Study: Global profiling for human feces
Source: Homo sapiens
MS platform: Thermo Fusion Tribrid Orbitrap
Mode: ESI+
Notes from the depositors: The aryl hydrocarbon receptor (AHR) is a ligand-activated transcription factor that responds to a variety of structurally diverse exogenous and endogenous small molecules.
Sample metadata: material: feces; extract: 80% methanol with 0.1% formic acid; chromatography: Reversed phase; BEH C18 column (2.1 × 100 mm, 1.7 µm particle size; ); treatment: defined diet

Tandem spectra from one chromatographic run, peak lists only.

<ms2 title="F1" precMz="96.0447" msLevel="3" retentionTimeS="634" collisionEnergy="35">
<peak_mz>51.194 68.050 68.772 72.337 78.034 90.146 96.045</peak_mz>
<RelativeIntensity>5 9 5 5 16 5 100</RelativeIntensity>
</ms2>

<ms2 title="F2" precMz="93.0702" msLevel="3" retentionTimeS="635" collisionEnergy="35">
<peak_mz>58.086 77.039 91.055</peak_mz>
<RelativeIntensity>22 100 34</RelativeIntensity>
</ms2>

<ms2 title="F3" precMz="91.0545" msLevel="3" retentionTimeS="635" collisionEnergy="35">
<peak_mz>51.038 65.039 91.054</peak_mz>
<RelativeIntensity>16 33 100</RelativeIntensity>
</ms2>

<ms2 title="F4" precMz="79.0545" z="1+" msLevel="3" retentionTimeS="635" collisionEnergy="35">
<peak_mz>65.183 77.039 79.054</peak_mz>
<RelativeIntensity>27 100 25</RelativeIntensity>
</ms2>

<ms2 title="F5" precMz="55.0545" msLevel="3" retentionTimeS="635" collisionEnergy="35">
<peak_mz>50.769 51.701 52.413</peak_mz>
<RelativeIntensity>89 100 78</RelativeIntensity>
</ms2>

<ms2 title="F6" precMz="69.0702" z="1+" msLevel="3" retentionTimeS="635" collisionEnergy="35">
<peak_mz>57.454</peak_mz>
<RelativeIntensity>100</RelativeIntensity>
</ms2>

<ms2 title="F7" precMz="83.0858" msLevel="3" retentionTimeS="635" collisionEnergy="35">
<peak_mz>50.403 50.604 51.051 51.154 51.213 51.889 52.723 52.728 53.335 53.788 54.079 55.055 55.601 56.942 57.606 60.920 62.784 64.839 70.221 72.796 74.101 79.239 80.040</peak_mz>
<RelativeIntensity>70 73 69 99 74 70 66 81 68 72 76 100 78 68 79 64 73 78 72 100 77 71 76</RelativeIntensity>
</ms2>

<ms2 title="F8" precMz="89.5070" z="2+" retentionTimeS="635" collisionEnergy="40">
<peak_mz>51.297 55.935 64.105 69.594 72.045 72.081 72.937 73.317 78.942 83.856 87.004 113.964 121.664 131.975 178.275 178.290</peak_mz>
<RelativeIntensity>11 13 10 10 17 23 100 9 8 8 20 68 9 29 18 15</RelativeIntensity>
</ms2>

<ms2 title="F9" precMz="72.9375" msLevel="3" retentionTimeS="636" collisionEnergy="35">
<peak_mz>55.935 56.011 71.283 72.938</peak_mz>
<RelativeIntensity>50 44 43 100</RelativeIntensity>
</ms2>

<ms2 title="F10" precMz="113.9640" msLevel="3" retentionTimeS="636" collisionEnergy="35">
<peak_mz>56.489 72.938</peak_mz>
<RelativeIntensity>27 100</RelativeIntensity>
</ms2>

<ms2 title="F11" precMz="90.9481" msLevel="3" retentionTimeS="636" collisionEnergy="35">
<peak_mz>55.287 55.960 57.653 59.488 64.226 66.499 69.615 72.937 74.521 77.988 82.623 82.852 87.616 88.837</peak_mz>
<RelativeIntensity>72 74 69 82 74 80 72 100 69 79 79 66 67 81</RelativeIntensity>
</ms2>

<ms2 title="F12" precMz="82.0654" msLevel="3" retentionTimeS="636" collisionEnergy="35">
<peak_mz>52.657 55.054 55.586 82.066</peak_mz>
<RelativeIntensity>38 100 38 57</RelativeIntensity>
</ms2>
